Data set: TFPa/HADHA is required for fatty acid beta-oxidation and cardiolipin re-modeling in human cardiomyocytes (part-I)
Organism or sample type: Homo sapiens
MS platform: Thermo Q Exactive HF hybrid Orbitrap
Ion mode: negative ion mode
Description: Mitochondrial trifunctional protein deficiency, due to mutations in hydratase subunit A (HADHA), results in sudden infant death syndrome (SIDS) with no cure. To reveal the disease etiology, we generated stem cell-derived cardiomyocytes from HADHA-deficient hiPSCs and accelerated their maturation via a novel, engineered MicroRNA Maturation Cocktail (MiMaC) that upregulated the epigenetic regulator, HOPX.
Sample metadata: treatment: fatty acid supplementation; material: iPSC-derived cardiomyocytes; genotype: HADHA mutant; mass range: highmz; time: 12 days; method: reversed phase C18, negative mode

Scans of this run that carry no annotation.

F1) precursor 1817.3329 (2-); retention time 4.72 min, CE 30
{78.9580, 29} {99.2822, 13} {152.9946, 29} {225.9197, 15} {227.2012, 100} {255.2320, 84} {283.2647, 93} {304.2449, 64} {305.2477, 24} {408.4069, 15} {690.5063, 76} {711.1385, 17} {1814.6061, 17} {3319.3533, 18}

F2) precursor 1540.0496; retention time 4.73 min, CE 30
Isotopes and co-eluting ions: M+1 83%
{78.9578, 45} {81.5388, 11} {152.9950, 90} {173.7214, 10} {205.3767, 10} {255.2320, 19} {271.2292, 12} {283.2641, 100} {289.2669, 10} {304.2595, 59} {305.2493, 20} {419.2558, 11} {714.3301, 22} {834.5264, 86}

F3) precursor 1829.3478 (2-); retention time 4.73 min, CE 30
{71.1713, 9} {78.9578, 50} {98.1363, 10} {106.1285, 11} {152.9943, 40} {227.2010, 55} {255.2329, 100} {283.2647, 71} {304.2418, 50} {305.2467, 14} {419.2557, 17} {690.5068, 39} {713.5621, 20} {749.5005, 11}

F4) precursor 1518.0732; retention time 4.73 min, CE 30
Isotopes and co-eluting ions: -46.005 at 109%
{78.9577, 30} {79.7393, 7} {143.6167, 7} {152.9950, 41} {283.2634, 100} {304.2318, 27} {304.2683, 9} {305.2499, 15} {419.2557, 14} {712.6929, 7} {725.5110, 33} {812.5438, 36} {916.2900, 8} {1491.5990, 7}

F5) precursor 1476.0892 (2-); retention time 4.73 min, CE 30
{78.9580, 58} {152.9945, 54} {168.0418, 37} {227.2009, 48} {255.2331, 88} {283.2645, 100} {304.2393, 44} {305.2475, 38} {419.2570, 18} {690.5065, 39} {691.5065, 15} {713.5599, 68} {714.5621, 31} {725.5031, 17}

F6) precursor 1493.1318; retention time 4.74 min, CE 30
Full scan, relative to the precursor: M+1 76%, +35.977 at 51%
{78.9577, 33} {168.0426, 33} {227.2026, 7} {304.2275, 12} {304.2692, 10} {712.2225, 10} {713.5581, 100}

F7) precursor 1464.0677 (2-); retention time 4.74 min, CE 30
{78.9578, 16} {152.9957, 32} {227.2009, 55} {255.2331, 100} {283.2324, 10} {283.2635, 64} {304.2439, 43} {305.2482, 45} {690.5134, 59} {691.5114, 14} {713.1428, 9} {725.5158, 17} {826.5518, 28} {1522.8595, 9}

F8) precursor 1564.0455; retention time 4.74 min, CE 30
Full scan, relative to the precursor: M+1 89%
{76.3734, 12} {78.9576, 58} {83.9650, 11} {93.4157, 11} {152.9947, 60} {174.9776, 14} {219.6535, 13} {283.2646, 100} {304.2396, 69} {419.2575, 18} {470.3331, 12} {712.7767, 24} {834.5291, 16} {858.5251, 80}

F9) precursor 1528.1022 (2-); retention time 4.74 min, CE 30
{86.0576, 18} {98.8237, 21} {152.9951, 33} {178.6500, 23} {283.2659, 42} {304.2524, 100} {306.5727, 23} {389.7124, 24} {419.2589, 26} {711.1605, 37}

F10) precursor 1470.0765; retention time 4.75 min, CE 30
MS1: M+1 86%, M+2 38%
{211.9921, 4} {227.2011, 63} {255.2331, 100} {304.2391, 25} {690.5097, 72} {714.3454, 7} {811.5168, 4} {1019.7861, 4}

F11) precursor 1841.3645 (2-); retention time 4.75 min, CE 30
{78.9575, 26} {81.1232, 22} {158.0984, 18} {267.5237, 20} {283.2669, 29} {304.2560, 100} {632.9492, 26} {711.1421, 29} {713.5630, 26} {2398.5696, 26}

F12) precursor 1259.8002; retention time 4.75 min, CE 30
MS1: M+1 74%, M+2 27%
{87.0074, 34} {290.0888, 100} {304.2466, 40} {310.3137, 9} {772.1494, 9} {921.2574, 9} {1186.2064, 8} {1242.2533, 8} {1259.8059, 52}

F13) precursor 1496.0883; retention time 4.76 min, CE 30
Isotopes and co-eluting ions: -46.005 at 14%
{71.0374, 14} {158.1185, 13} {227.2013, 81} {255.2342, 100} {281.2496, 30} {304.2482, 77} {466.1035, 15} {513.6220, 16} {690.5126, 20} {711.1483, 21} {716.5244, 32} {766.0275, 15} {1081.7521, 15} {1343.1689, 15}

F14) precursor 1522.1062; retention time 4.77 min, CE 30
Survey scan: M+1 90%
{227.2019, 51} {253.2168, 32} {255.2326, 31} {281.2487, 36} {288.1346, 25} {304.2290, 55} {360.5247, 23} {716.5232, 100} {1124.6675, 25} {1414.3970, 29}

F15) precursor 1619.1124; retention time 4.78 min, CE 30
{77.9520, 19} {85.0046, 20} {128.2853, 21} {231.7921, 23} {283.2634, 33} {304.2343, 91} {518.4540, 22} {712.5836, 25} {712.7180, 28} {887.5634, 100} {888.5659, 100} {1055.5190, 24} {1111.0270, 26}

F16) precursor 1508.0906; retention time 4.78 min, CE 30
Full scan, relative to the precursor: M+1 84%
{199.9296, 23} {224.1905, 22} {227.1991, 27} {253.2174, 41} {255.2337, 32} {281.2490, 47} {304.2627, 84} {341.1784, 25} {361.5615, 22} {713.9861, 34} {716.5284, 100}

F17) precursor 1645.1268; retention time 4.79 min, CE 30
{93.1867, 21} {117.3715, 21} {130.6643, 21} {140.2568, 21} {273.1254, 23} {279.8570, 22} {304.2387, 100} {327.0554, 22} {594.3580, 24} {693.2268, 23} {711.2070, 25} {737.3182, 23} {913.5826, 40} {977.4799, 25}

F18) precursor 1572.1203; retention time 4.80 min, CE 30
{73.3023, 17} {77.2910, 16} {158.7132, 19} {158.7742, 18} {182.2841, 16} {253.2152, 23} {255.2327, 100} {281.2496, 21} {303.2321, 28} {304.2458, 93} {713.9712, 29} {714.0947, 27} {716.5190, 22} {766.5355, 63}

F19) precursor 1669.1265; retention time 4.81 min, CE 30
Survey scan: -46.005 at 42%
{78.9578, 10} {121.9018, 9} {139.4913, 9} {152.9948, 11} {241.0109, 17} {283.2633, 38} {304.2267, 18} {304.2651, 20} {305.2488, 18} {328.4443, 9} {396.3216, 11} {451.3490, 9} {887.5663, 100} {1128.8942, 10}

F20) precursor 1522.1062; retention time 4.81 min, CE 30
{115.3417, 11} {120.6671, 11} {253.2179, 53} {255.2322, 91} {281.2487, 51} {304.2314, 25} {304.2669, 22} {394.1939, 11} {563.6833, 12} {716.5233, 100} {854.1617, 14}

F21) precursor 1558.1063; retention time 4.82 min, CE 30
{73.6806, 16} {94.6887, 17} {115.7672, 17} {117.5886, 16} {181.5450, 18} {255.2334, 59} {301.0923, 16} {302.7813, 17} {303.2321, 20} {304.2394, 100} {383.3471, 16} {714.0848, 33} {797.8420, 19} {1545.9111, 16}

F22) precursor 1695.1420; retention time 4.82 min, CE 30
{241.0114, 31} {283.2655, 36} {304.2484, 94} {321.1799, 26} {345.1888, 30} {493.6988, 25} {711.1866, 39} {913.5784, 100} {1069.2478, 28}

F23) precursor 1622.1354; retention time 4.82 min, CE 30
{78.0415, 5} {99.9200, 5} {140.3962, 6} {255.2328, 63} {303.2335, 100} {304.2264, 23} {304.2684, 13} {321.9117, 6} {329.3655, 6} {336.5239, 6} {713.7264, 12} {766.5428, 95}

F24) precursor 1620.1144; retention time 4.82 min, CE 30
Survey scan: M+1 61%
{108.4685, 19} {177.0560, 16} {191.4674, 16} {250.7520, 18} {283.2668, 34} {304.2343, 100} {467.2497, 18} {713.6139, 29} {751.5368, 22} {837.5608, 20} {887.5590, 20}

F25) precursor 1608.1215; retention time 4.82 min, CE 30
{90.1022, 17} {99.2340, 17} {116.6458, 18} {123.4000, 20} {224.3472, 17} {255.2337, 66} {303.2330, 100} {304.2271, 33} {304.2628, 40} {614.6774, 17} {690.0789, 18} {711.1500, 24} {711.2821, 21} {766.5385, 41}

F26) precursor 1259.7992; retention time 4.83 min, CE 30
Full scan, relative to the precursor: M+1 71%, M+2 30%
{87.0077, 25} {226.7681, 23} {290.0887, 100} {300.7570, 21} {304.2387, 92} {394.0141, 23} {711.0656, 26}

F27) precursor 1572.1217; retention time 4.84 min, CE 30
{78.9575, 5} {87.3564, 4} {189.6566, 5} {253.2178, 40} {255.2333, 100} {303.2328, 47} {304.2602, 23} {714.5834, 10} {716.5199, 46} {766.5434, 42} {973.0697, 5} {1259.1013, 5}

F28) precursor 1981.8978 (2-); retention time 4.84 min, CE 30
{78.9575, 19} {194.1559, 15} {255.2322, 19} {283.2645, 56} {303.2327, 73} {304.2400, 100} {331.2633, 22} {419.2566, 20} {714.5559, 44} {751.5303, 19} {766.5396, 25} {852.5801, 15} {2508.6313, 17} {2518.5518, 15}

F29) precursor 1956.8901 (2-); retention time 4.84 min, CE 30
{78.9578, 43} {144.2645, 27} {152.9951, 47} {232.4283, 28} {255.2334, 55} {283.2636, 100} {303.2307, 97} {304.2578, 43} {331.2625, 90} {711.2445, 27} {751.5307, 42} {766.5377, 38} {850.5250, 28} {1806.5342, 27}

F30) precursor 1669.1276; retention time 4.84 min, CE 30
{91.4174, 13} {135.8323, 15} {185.2970, 13} {209.8044, 13} {304.2484, 100} {309.9867, 17} {323.3164, 16} {377.1845, 14} {713.0811, 21} {888.5692, 19} {974.0710, 16} {1054.2465, 20}

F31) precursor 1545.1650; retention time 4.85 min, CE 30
{75.6351, 10} {76.6917, 12} {77.5234, 13} {78.9575, 48} {143.1643, 12} {168.0432, 21} {212.2895, 11} {213.3140, 12} {294.6013, 14} {303.2318, 16} {304.2495, 62} {339.8662, 14} {689.5627, 100} {711.2037, 21}

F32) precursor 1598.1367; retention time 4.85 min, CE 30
{207.2992, 44} {233.0234, 43} {246.5403, 40} {253.2166, 58} {255.2328, 80} {281.2494, 84} {304.2261, 100} {304.2651, 97} {659.2995, 44} {660.9174, 48} {712.7494, 80} {742.5424, 67} {769.7305, 46} {945.1983, 42}

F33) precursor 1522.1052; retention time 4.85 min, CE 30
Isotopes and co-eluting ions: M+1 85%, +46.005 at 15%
{123.2837, 20} {137.2495, 18} {144.8818, 21} {148.4275, 19} {253.2163, 39} {253.5680, 24} {255.2334, 94} {304.2178, 20} {304.2537, 100} {477.4891, 22} {711.2148, 23} {716.5243, 92} {717.1968, 24}

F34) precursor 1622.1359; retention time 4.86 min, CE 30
{78.9579, 13} {152.9954, 9} {255.2326, 65} {259.2433, 5} {283.2640, 14} {284.2684, 9} {303.2332, 100} {303.2743, 3} {304.2298, 8} {480.3111, 4} {752.5325, 3} {766.5401, 91} {1285.6707, 3}

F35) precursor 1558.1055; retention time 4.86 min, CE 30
{102.0707, 21} {109.2025, 21} {112.3261, 21} {147.4537, 21} {181.1344, 21} {253.2164, 34} {255.2331, 100} {303.2332, 31} {304.2283, 42} {304.2669, 47} {713.9945, 40} {760.2525, 31} {766.5398, 29} {1325.9371, 23}

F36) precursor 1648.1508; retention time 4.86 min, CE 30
{72.5310, 30} {77.3367, 31} {99.5206, 31} {119.8709, 29} {142.0034, 28} {196.2761, 30} {288.9201, 36} {304.2249, 38} {304.2592, 100} {711.2254, 50} {888.7225, 34} {1460.1166, 36}

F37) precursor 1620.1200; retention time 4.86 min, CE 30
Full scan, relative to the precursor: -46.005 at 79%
{78.9579, 23} {96.6474, 6} {145.2688, 6} {152.9949, 45} {283.2649, 100} {304.2398, 31} {307.8065, 6} {331.2644, 23} {419.2570, 34} {437.2705, 7} {511.7248, 6} {713.6860, 11} {751.5294, 41} {838.5575, 32}

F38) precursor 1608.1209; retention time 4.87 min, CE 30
{75.2008, 29} {80.3180, 27} {97.6047, 30} {144.1834, 24} {155.5763, 25} {255.2340, 49} {291.5311, 24} {303.2322, 44} {304.2307, 52} {304.2669, 45} {391.5357, 26} {711.1814, 30} {766.5385, 100} {923.6593, 27}

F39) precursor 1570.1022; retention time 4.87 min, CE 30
{78.9580, 30} {91.4805, 18} {101.4623, 20} {132.4487, 18} {152.9946, 29} {283.2648, 100} {304.2435, 88} {331.2631, 21} {419.2600, 20} {711.1624, 29} {751.5272, 24} {838.5657, 33} {916.7076, 19} {1428.2854, 19}

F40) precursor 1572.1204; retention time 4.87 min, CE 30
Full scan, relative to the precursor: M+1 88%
{123.2812, 7} {152.9945, 7} {253.2176, 77} {255.2328, 100} {283.2643, 11} {303.2333, 57} {304.2453, 44} {716.5189, 51} {733.4760, 7} {766.5389, 59} {811.3946, 7} {1228.2814, 7} {1285.2020, 8} {1542.7789, 9}

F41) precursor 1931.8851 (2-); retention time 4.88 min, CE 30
{89.0747, 38} {99.6995, 33} {152.9949, 35} {241.2089, 37} {255.2339, 50} {277.8197, 40} {303.2340, 47} {304.2299, 100} {428.5375, 41} {611.1259, 35} {722.0602, 38} {852.5751, 45} {1373.1287, 42} {2158.3777, 38}

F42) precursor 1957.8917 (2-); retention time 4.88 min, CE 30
{127.2937, 13} {152.9314, 10} {172.2103, 11} {173.2143, 12} {180.6838, 14} {303.2327, 23} {304.2438, 100} {394.7893, 12} {714.5711, 26} {1593.5040, 15} {1977.5873, 15} {2524.4368, 16}

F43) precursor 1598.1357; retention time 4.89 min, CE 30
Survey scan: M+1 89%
{110.7870, 15} {188.5153, 15} {253.2162, 100} {255.2338, 65} {281.2492, 65} {303.2339, 71} {304.2512, 78} {713.5017, 21} {716.5196, 61} {742.5382, 26} {766.5370, 16} {792.5552, 27} {903.7210, 16} {1525.0098, 16}

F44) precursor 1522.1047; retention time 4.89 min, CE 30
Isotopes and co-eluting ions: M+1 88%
{76.6891, 14} {92.9039, 15} {147.2640, 16} {253.2173, 100} {255.2341, 76} {304.2367, 73} {712.9514, 28} {716.5244, 78} {785.9950, 18} {1164.9611, 21}

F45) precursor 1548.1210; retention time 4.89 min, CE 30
{144.1702, 15} {150.0173, 16} {228.0281, 19} {253.2173, 99} {255.2314, 100} {279.2350, 23} {281.2465, 27} {304.2214, 29} {304.2629, 71} {464.0148, 16} {625.2487, 23} {714.1255, 32} {716.5262, 32} {742.5413, 21}

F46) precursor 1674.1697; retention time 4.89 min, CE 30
{119.2428, 13} {150.9403, 13} {231.7796, 13} {255.2320, 13} {281.2496, 72} {303.2345, 100} {304.2428, 76} {319.0115, 13} {445.9610, 11} {509.8306, 15} {554.3293, 15} {792.5508, 63} {793.5588, 50} {884.4717, 11}

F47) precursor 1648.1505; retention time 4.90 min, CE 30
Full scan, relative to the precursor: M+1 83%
{103.5374, 13} {254.2271, 15} {255.2333, 22} {283.2630, 19} {303.2320, 74} {304.2453, 100} {435.4616, 16} {612.8023, 17} {636.1547, 17} {713.8430, 21} {1186.2935, 17} {1308.9340, 22}

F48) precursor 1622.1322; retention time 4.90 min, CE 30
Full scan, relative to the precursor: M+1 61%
{73.1581, 38} {157.2629, 44} {249.0696, 40} {297.8592, 44} {304.2259, 62} {304.2601, 100} {481.5610, 42} {711.2644, 41} {872.6999, 47}

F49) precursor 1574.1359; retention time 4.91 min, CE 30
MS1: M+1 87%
{71.9690, 6} {197.6878, 7} {221.0003, 8} {253.2180, 14} {255.2331, 73} {279.2331, 97} {281.2500, 29} {304.2299, 26} {304.2703, 13} {713.5875, 14} {742.5403, 100} {811.3470, 9} {1175.8708, 8}

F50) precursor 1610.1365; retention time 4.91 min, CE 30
{97.8508, 22} {107.8354, 23} {161.7298, 26} {225.6431, 30} {281.2505, 26} {303.2334, 27} {304.2222, 49} {304.2621, 100} {711.2351, 27} {792.5464, 35} {832.9724, 27} {833.1871, 26} {1204.7480, 28}

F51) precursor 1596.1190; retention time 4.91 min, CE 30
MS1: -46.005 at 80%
{78.9578, 29} {152.9948, 58} {237.5609, 17} {283.2642, 100} {283.8615, 17} {304.2158, 23} {304.2538, 69} {751.5290, 34} {788.8802, 18} {838.5526, 20} {1023.9595, 17} {1049.4506, 17} {1054.9240, 18} {1542.0505, 19}

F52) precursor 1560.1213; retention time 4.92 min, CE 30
{90.1444, 11} {117.1743, 11} {255.2326, 26} {279.2339, 99} {304.2252, 14} {304.2588, 38} {439.5322, 14} {626.0770, 12} {742.5427, 100} {1061.1973, 13}

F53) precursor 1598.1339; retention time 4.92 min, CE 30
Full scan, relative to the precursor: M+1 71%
{91.0665, 25} {91.1310, 26} {127.6284, 24} {127.8754, 27} {152.9946, 24} {255.2334, 100} {283.2629, 42} {303.2352, 35} {304.2295, 70} {713.4784, 33} {766.5347, 29}

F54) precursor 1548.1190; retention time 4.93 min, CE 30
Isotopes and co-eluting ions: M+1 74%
{152.9951, 31} {253.2178, 92} {255.2330, 78} {279.2332, 100} {281.2476, 26} {283.2639, 31} {284.2701, 24} {304.2571, 100} {520.4115, 22} {713.0030, 33} {716.5240, 40} {742.5369, 75} {789.5506, 22} {1396.6464, 24}

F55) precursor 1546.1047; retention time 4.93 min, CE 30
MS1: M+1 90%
{78.9577, 21} {152.9951, 38} {258.6363, 6} {281.2487, 25} {283.2643, 100} {304.2232, 12} {304.2632, 24} {304.7538, 6} {419.2538, 20} {437.2672, 8} {701.5128, 32} {714.0333, 7} {714.1538, 8} {788.5388, 38}

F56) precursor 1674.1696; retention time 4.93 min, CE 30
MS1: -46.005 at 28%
{72.7663, 12} {87.1795, 11} {117.9718, 14} {128.3059, 12} {265.7554, 11} {281.2477, 46} {303.2334, 100} {304.2465, 66} {401.1938, 12} {711.2355, 17} {792.5498, 29} {793.5620, 17} {899.6392, 13}

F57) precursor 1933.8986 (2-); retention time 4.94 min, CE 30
{78.9579, 26} {152.9949, 23} {186.8235, 18} {255.2317, 27} {279.2335, 100} {281.2483, 96} {283.2647, 93} {291.4835, 18} {304.2607, 83} {573.9587, 19} {714.5806, 27} {742.5317, 26} {1118.7280, 19} {3212.2573, 20}

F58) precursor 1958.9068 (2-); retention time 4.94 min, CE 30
{72.4961, 15} {89.6744, 15} {134.7907, 14} {255.2294, 15} {281.2485, 53} {283.2637, 31} {287.3684, 16} {304.2365, 100} {521.5405, 15} {714.4639, 27} {792.5455, 23} {1295.1605, 19} {1573.5020, 16} {2067.1924, 21}

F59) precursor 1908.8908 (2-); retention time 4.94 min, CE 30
{152.9949, 32} {163.5178, 15} {255.2344, 47} {279.2324, 100} {281.2485, 79} {283.2651, 66} {304.2342, 40} {485.8792, 17} {711.2446, 21} {742.5438, 28} {802.5612, 20} {1047.0089, 17} {1352.4009, 16} {2018.1364, 19}

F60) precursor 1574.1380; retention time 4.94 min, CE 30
{253.2179, 14} {255.2332, 46} {279.2329, 100} {281.2484, 11} {304.2469, 13} {713.8025, 4} {742.5396, 57}

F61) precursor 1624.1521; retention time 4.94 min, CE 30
{245.8235, 17} {255.2331, 34} {279.2336, 100} {281.2495, 69} {303.2338, 66} {304.2343, 76} {685.4114, 18} {712.5966, 30} {742.5387, 32} {792.5529, 84} {1361.9819, 17} {1455.8590, 21} {1545.9346, 24} {1619.9440, 16}

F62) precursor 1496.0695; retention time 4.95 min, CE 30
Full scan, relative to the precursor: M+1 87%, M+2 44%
{78.9578, 6} {156.0412, 7} {255.2329, 61} {303.2329, 100} {304.2647, 17} {711.1536, 9} {738.5045, 52}

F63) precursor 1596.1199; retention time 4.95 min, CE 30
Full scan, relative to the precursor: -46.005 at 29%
{116.0816, 15} {152.9957, 58} {223.3939, 15} {283.2639, 100} {285.1649, 13} {304.2376, 82} {522.1381, 13} {701.5148, 19} {751.5222, 18} {788.5367, 18} {817.7426, 16} {838.5619, 17} {1020.8342, 15} {1167.7225, 17}

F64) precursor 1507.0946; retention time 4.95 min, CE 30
{152.9957, 7} {167.0186, 5} {211.4420, 5} {217.6435, 5} {255.3373, 6} {269.2485, 100} {304.2250, 10} {304.2635, 10} {310.4235, 6} {351.0262, 6} {358.7746, 6} {749.5366, 64} {971.8337, 6} {1450.3867, 6}

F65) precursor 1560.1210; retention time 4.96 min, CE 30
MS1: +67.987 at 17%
{160.0836, 21} {162.5847, 19} {174.1532, 16} {176.4389, 17} {197.2780, 17} {253.2168, 18} {255.2332, 22} {279.2332, 100} {304.2285, 48} {438.6616, 19} {712.9824, 24} {742.5383, 83} {809.9971, 17} {1345.0182, 17}

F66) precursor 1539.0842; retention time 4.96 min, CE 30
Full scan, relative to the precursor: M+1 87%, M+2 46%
{78.9577, 17} {147.6524, 8} {152.9948, 43} {181.0223, 8} {192.7481, 8} {269.2496, 10} {281.2492, 35} {283.2647, 100} {304.2316, 36} {304.2719, 16} {419.2582, 37} {701.5109, 31} {788.5449, 39} {934.5991, 10}

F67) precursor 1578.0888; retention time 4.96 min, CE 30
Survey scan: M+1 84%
{78.9578, 18} {84.9229, 13} {152.9949, 44} {160.1863, 13} {172.2521, 14} {281.2478, 21} {283.2636, 100} {304.2419, 61} {455.6629, 13} {629.8768, 14} {701.5107, 25} {711.0366, 14} {788.5458, 63} {954.8528, 15}

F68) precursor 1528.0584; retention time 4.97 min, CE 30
{78.9575, 22} {143.4234, 18} {152.9949, 19} {283.2638, 100} {296.4136, 17} {304.2342, 68} {304.2754, 25} {352.7652, 16} {419.2548, 16} {491.4931, 16} {701.5052, 33} {712.4482, 31} {788.5500, 16} {802.9379, 19}

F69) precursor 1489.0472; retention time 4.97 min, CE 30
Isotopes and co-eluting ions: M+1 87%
{81.0325, 13} {122.0721, 14} {156.0149, 18} {269.2489, 100} {278.9362, 14} {304.2532, 76} {513.6014, 13} {711.1324, 26} {741.1960, 19} {749.5308, 56} {1316.4705, 15}

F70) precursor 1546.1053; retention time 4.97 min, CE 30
{78.9577, 36} {144.7030, 3} {152.9947, 43} {281.2493, 37} {283.2642, 100} {304.2293, 12} {304.2701, 7} {417.2397, 5} {419.2538, 29} {437.2682, 12} {701.5132, 43} {788.5466, 47} {1141.2550, 4} {1179.7654, 4}

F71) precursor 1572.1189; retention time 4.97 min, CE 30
{70.6545, 9} {78.9578, 41} {104.0519, 8} {152.9951, 62} {167.4948, 10} {281.2476, 53} {283.2641, 100} {304.2531, 46} {373.4451, 9} {419.2556, 36} {701.5090, 56} {711.2233, 12} {788.5379, 43} {1097.9847, 11}

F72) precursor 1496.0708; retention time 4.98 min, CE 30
{78.9573, 12} {255.2325, 57} {303.2319, 100} {304.2341, 87} {314.1465, 12} {738.5120, 22} {739.5177, 20} {1456.0675, 15}

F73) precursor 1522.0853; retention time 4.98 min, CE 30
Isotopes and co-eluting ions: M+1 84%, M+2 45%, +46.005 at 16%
{104.2617, 11} {147.5234, 10} {165.2912, 11} {175.6518, 12} {236.5519, 12} {242.7081, 10} {255.2317, 44} {303.2346, 100} {304.2411, 55} {325.3338, 12} {337.7645, 10} {436.4472, 11} {525.0198, 12} {738.5063, 66}

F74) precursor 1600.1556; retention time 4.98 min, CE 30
{72.4022, 17} {75.3997, 17} {75.6648, 17} {75.7792, 18} {94.8765, 16} {120.8895, 16} {163.9179, 18} {253.2165, 27} {279.2339, 100} {281.2490, 69} {304.2393, 93} {742.5453, 27} {768.5585, 30}

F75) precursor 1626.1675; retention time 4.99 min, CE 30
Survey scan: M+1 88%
{103.6245, 11} {179.1801, 12} {279.2337, 100} {281.2487, 83} {304.2278, 27} {304.2657, 26} {707.9451, 16} {711.1512, 23} {768.5514, 59} {807.5306, 12}

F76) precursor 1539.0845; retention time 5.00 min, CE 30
{78.9578, 22} {152.9951, 64} {269.2488, 16} {281.2490, 23} {283.2644, 94} {304.2462, 61} {419.2579, 45} {568.1398, 13} {581.6392, 12} {701.5086, 91} {713.2975, 24} {749.5322, 38} {788.5461, 100} {895.2644, 15}

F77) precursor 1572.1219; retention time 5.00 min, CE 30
{78.9576, 40} {152.9948, 45} {281.2483, 44} {282.2513, 7} {283.2639, 100} {284.2680, 23} {419.2573, 34} {420.2604, 7} {437.2715, 7} {701.5151, 27} {702.5153, 22} {711.1854, 7} {788.5462, 11} {789.5480, 23}

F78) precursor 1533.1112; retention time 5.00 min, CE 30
{83.5784, 12} {89.3461, 13} {90.4756, 13} {98.9122, 9} {112.1141, 11} {116.3513, 11} {124.7759, 10} {134.4920, 12} {159.1179, 10} {269.2497, 100} {277.0768, 13} {304.2274, 26} {749.5285, 77}

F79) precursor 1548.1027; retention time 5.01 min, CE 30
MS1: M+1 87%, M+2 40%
{78.9577, 9} {115.4497, 6} {116.3180, 6} {120.1946, 6} {183.5752, 7} {262.2197, 7} {281.2483, 70} {303.2336, 100} {304.2506, 39} {329.2478, 7} {653.3630, 7} {712.9866, 10} {713.1132, 11} {764.5222, 58}

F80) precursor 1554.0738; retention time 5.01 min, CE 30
{72.9250, 17} {99.9095, 20} {119.6073, 24} {121.2414, 17} {152.9942, 24} {262.2822, 18} {283.2643, 100} {304.2374, 97} {701.5151, 28} {711.1629, 31} {1362.9255, 22} {1509.8383, 23}

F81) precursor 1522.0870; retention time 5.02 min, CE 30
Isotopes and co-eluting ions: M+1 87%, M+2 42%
{186.1916, 12} {196.1961, 11} {259.2444, 11} {281.2488, 54} {292.2071, 14} {303.2318, 100} {304.2576, 50} {541.5785, 12} {644.8385, 12} {712.6780, 14} {764.5198, 46}

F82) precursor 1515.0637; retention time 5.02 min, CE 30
{86.6937, 9} {108.9952, 11} {117.0967, 10} {139.0696, 10} {208.8484, 11} {269.2490, 100} {304.2494, 52} {458.1163, 10} {604.7184, 10} {634.2253, 10} {749.5336, 16} {1308.6744, 12}

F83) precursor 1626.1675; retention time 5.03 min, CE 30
{88.6971, 18} {131.1344, 20} {160.0589, 23} {279.2325, 100} {281.2469, 36} {304.2633, 86} {392.9196, 24} {713.6304, 20} {768.5499, 30}

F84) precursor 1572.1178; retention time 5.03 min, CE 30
{78.9581, 23} {152.9950, 31} {214.9769, 17} {281.2487, 76} {283.2659, 100} {303.2333, 25} {304.2346, 44} {304.2678, 18} {419.2583, 24} {457.4775, 17} {701.5169, 20} {711.2510, 17} {788.5497, 29} {869.5632, 17}

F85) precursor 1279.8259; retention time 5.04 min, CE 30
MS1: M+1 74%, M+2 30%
{81.9361, 14} {87.0073, 35} {188.0476, 19} {234.1813, 16} {290.0887, 100} {304.2490, 95} {326.8985, 17} {460.1078, 17} {516.4490, 18} {682.3971, 17} {1279.8236, 32}

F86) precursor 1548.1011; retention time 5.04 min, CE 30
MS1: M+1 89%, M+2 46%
{78.5851, 3} {78.9578, 5} {118.2513, 4} {259.2433, 5} {268.5589, 3} {281.2486, 61} {283.2649, 5} {284.2620, 4} {287.3898, 4} {303.2337, 100} {304.2368, 20} {323.7390, 4} {478.2941, 7} {764.5206, 54}

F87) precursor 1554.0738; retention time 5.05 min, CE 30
{78.9577, 16} {152.9948, 41} {239.3851, 9} {281.2492, 40} {283.2657, 100} {304.2462, 52} {352.3017, 8} {403.8547, 8} {419.2568, 36} {535.6148, 9} {701.5120, 45} {765.3248, 12} {788.5477, 56} {1092.6821, 8}

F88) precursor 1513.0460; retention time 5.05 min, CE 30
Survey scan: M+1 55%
{73.9531, 13} {121.7905, 15} {123.0767, 15} {250.0610, 13} {281.2462, 14} {303.2332, 20} {304.2396, 100} {333.9600, 14} {553.9899, 14} {764.5195, 21}

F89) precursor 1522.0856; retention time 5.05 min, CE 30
{76.7401, 7} {85.1192, 8} {95.2831, 8} {95.9441, 7} {179.7126, 7} {192.8053, 7} {270.5524, 9} {281.2488, 56} {303.2332, 100} {304.2411, 47} {712.4626, 12} {712.6309, 7} {764.5248, 65}

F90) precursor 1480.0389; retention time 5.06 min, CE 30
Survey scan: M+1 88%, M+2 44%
{165.8427, 19} {253.2161, 22} {255.2323, 25} {279.2321, 100} {281.2494, 39} {303.2331, 92} {304.2599, 47} {606.6095, 20} {667.2548, 24} {671.6212, 21} {711.1240, 23} {714.5096, 41} {924.6502, 20} {1417.2802, 25}

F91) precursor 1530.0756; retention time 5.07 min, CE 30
{140.0105, 5} {192.9617, 3} {251.4767, 3} {259.2450, 5} {281.2482, 67} {303.2324, 100} {303.2681, 5} {304.2511, 18} {390.2896, 4} {478.2911, 6} {711.1473, 7} {746.5115, 5} {764.5233, 69} {1230.1233, 3}
